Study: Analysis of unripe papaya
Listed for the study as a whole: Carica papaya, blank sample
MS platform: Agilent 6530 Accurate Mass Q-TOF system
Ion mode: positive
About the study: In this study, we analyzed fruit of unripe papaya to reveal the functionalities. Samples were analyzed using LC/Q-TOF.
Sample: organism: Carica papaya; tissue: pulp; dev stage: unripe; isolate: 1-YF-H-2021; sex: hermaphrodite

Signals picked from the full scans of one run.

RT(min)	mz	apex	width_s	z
37.78	193.144	1.4e3	14	-
37.79	572.438	1.4e3	8	-
37.80	340.383	2.8e3	4	1
37.80	427.372	3.1e3	18	-
37.81	130.158	2.0e3	51	-
37.81	433.329	2.3e3	55	-
37.81	761.216	1.9e3	71	1
37.81	679.506	1.6e3	5	1
37.82	762.581	1.3e3	14	-
37.83	628.374	1.7e3	13	-
37.84	340.391	2.9e3	113	-
37.84	155.150	1.4e3	21	-
37.85	679.504	1.5e3	18	-
37.85	449.330	1.3e3	11	-
37.86	452.344	1.3e3	2	-
37.86	182.189	1.3e3	8	-
37.88	726.616	1.5e3	9	-
37.89	758.562	1.4e3	10	-
37.90	656.532	1.8e3	4	-
37.95	449.329	1.4e3	15	-
37.96	405.294	1.3e3	2	-
37.96	158.080	1.3e3	3	-
37.97	628.381	1.4e3	2	-
37.98	366.371	2.1e3	16	-
37.99	782.569	1.4e3	19	-
37.99	746.511	1.4e3	8	1
37.99	684.568	1.3e3	18	-
38.02	193.143	1.3e3	15	-
38.02	312.361	1.3e3	5	-
38.03	364.255	2.2e3	7	-
38.03	163.129	2.2e3	2	-
38.04	762.583	1.5e3	26	-
38.07	628.372	2.0e3	5	-
38.08	774.249	1.6e3	35	-
38.08	700.561	1.5e3	19	-
38.10	366.374	1.4e3	2	-
38.10	433.329	2.8e3	33	-
38.12	179.069	1.4e3	15	-
38.12	684.568	1.7e3	6	-
38.12	557.412	1.6e3	8	2
38.12	516.422	1.3e3	4	-
38.12	616.462	1.3e3	23	1
38.13	958.592	1.3e3	11	-
38.14	572.432	1.7e3	19	-
38.15	713.598	1.3e3	8	-
38.15	957.587	1.9e3	14	-
38.15	758.569	1.7e3	22	-
38.15	489.396	1.6e3	25	-
38.15	628.379	1.7e3	6	-
38.16	656.538	1.6e3	28	-
38.16	679.503	1.6e3	22	-
38.16	783.644	1.3e3	6	-
38.17	359.314	1.3e3	7	-
38.17	682.529	1.4e3	15	-
38.18	392.290	2.1e3	2	1
38.20	727.606	1.3e3	11	-
38.20	130.050	2.0e3	64	-
38.21	427.373	3.2e3	28	-
38.21	535.400	1.6e3	11	-
38.22	392.287	2.7e3	11	1
38.22	783.652	1.5e3	1	-
38.22	941.613	2.7e3	26	-
38.22	244.189	2.6e3	50	-
38.23	698.585	2.1e3	110	-
38.24	312.359	1.5e3	22	-
38.25	957.589	1.7e3	14	-
38.25	700.560	1.6e3	9	-
38.25	942.617	1.6e3	16	1
38.25	781.575	1.3e3	7	-
38.25	516.421	1.4e3	8	1
38.26	712.600	2.0e3	11	1
38.26	449.331	1.3e3	3	-
38.28	726.617	1.9e3	60	-
38.28	452.320	1.7e3	5	-
38.28	716.523	1.3e3	5	1
38.29	670.555	1.9e3	61	-
38.29	513.388	1.5e3	5	1
38.30	816.644	1.6e3	7	-
38.30	850.246	3.0e3	18	-
38.30	616.457	1.5e3	17	-
38.31	851.247	2.5e3	19	-
38.32	777.231	3.5e3	12	-
38.32	779.228	1.4e3	12	-
38.32	172.097	2.7e3	37	-
38.33	778.228	2.7e3	14	-
38.33	716.528	1.4e3	4	-
38.33	853.246	1.3e3	13	-
38.33	727.605	1.3e3	10	-
38.34	674.478	1.6e3	11	-
38.35	852.247	2.2e3	17	-
38.36	942.621	1.5e3	4	-
38.36	660.495	1.3e3	6	-
38.36	291.192	1.3e3	8	-
38.37	491.375	1.6e3	5	-
38.37	230.245	1.4e3	47	-
38.37	712.603	1.8e3	1	-
38.38	686.552	1.5e3	30	-
38.38	700.559	1.5e3	5	-
38.39	782.573	1.4e3	13	-
38.39	728.592	1.4e3	5	-
38.42	491.374	1.8e3	8	-
38.42	312.358	1.4e3	5	-
38.42	686.555	1.5e3	4	-
38.43	628.373	2.4e3	21	-
38.44	371.099	1.2e3	6	-
38.44	712.599	1.9e3	10	-
38.44	794.575	1.5e3	2	-
38.44	605.445	1.3e3	5	-
38.44	762.582	1.3e3	12	-
38.45	836.560	1.3e3	27	-
38.45	740.625	1.3e3	18	-
38.46	491.875	1.3e3	5	-
38.52	656.539	1.4e3	15	-
38.53	781.587	1.5e3	7	-
38.54	816.646	2.7e3	17	-
38.54	364.253	1.4e3	14	-
38.54	489.395	1.5e3	21	-
38.55	449.331	1.3e3	17	-
38.55	469.360	1.4e3	8	-
38.56	684.569	1.6e3	48	1
38.56	369.426	3.1e3	154	1
38.56	312.360	1.5e3	5	-
38.57	490.415	1.4e3	27	-
38.57	781.596	1.4e3	1	-
38.57	615.494	1.4e3	10	-
38.57	782.573	1.4e3	7	-
38.59	628.375	1.8e3	17	-
38.59	817.649	1.4e3	18	-
38.59	799.533	1.8e3	12	-
38.59	758.567	1.6e3	25	-
38.59	686.552	1.4e3	13	-
38.59	700.569	1.4e3	7	-
38.59	231.158	1.3e3	3	-
38.59	808.591	1.3e3	11	-
38.59	712.602	2.0e3	11	-
38.59	815.514	1.8e3	12	-
38.61	795.579	2.9e3	12	-
38.61	816.646	2.0e3	2	-
38.61	656.549	1.3e3	2	-
38.64	816.645	2.0e3	12	-
38.64	764.524	1.6e3	8	-
38.64	449.329	1.4e3	5	-
38.65	244.188	1.8e3	2	-
38.65	336.323	2.8e3	8	1
38.66	312.359	1.3e3	10	-
38.67	449.328	1.3e3	1	-
38.68	171.148	2.5e3	121	-
38.69	763.520	2.7e3	3	-
38.69	670.556	1.6e3	4	-
38.70	490.421	1.3e3	3	-
38.71	155.150	1.4e3	9	-
38.71	656.546	1.3e3	3	-
38.72	363.249	1.8e3	1	-
38.73	230.246	1.4e3	39	-
38.76	444.391	1.6e3	4	-
38.77	254.209	1.4e3	5	-
38.77	758.566	1.4e3	9	1
38.77	254.212	1.4e3	3	-
38.79	427.365	2.5e3	2	-
38.80	686.553	1.3e3	6	-
38.83	761.216	2.0e3	46	-
38.83	670.559	1.8e3	12	-
38.83	433.332	1.5e3	2	-
38.83	444.391	1.5e3	1	-
38.84	712.599	1.9e3	21	-
38.85	193.144	1.3e3	6	-
38.86	723.513	2.1e3	15	-
38.86	444.388	1.7e3	7	-
38.86	712.593	1.5e3	2	1
38.86	489.397	1.3e3	10	-
38.87	670.559	1.6e3	9	-
38.87	781.579	1.3e3	2	-
38.87	433.327	1.8e3	5	-
38.90	782.576	1.3e3	11	-
38.92	449.331	1.4e3	15	-
38.94	433.331	1.6e3	13	-
38.94	449.334	1.4e3	1	-
38.94	744.578	1.3e3	7	-
38.94	696.496	1.3e3	3	-
38.95	572.426	2.1e3	27	-
38.96	449.326	1.4e3	3	-
38.96	688.499	3.6e3	8	1
38.97	444.393	1.6e3	36	-
38.97	702.517	1.3e3	6	-
38.98	244.190	1.4e3	15	-
38.98	244.188	1.4e3	6	-
39.01	512.417	1.6e3	17	-
39.01	736.531	1.4e3	12	-
39.03	586.435	1.4e3	11	-
39.04	449.330	1.5e3	3	-
39.04	452.319	1.3e3	3	-
39.05	708.505	2.7e3	38	-
39.06	688.505	1.7e3	6	1
39.07	681.481	2.3e3	28	-
39.07	684.566	1.3e3	6	1
39.08	700.567	1.9e3	26	-
39.08	962.673	1.5e3	20	-
39.10	680.479	4.1e3	43	-
39.10	695.496	3.5e3	37	-
39.12	781.586	1.4e3	12	-
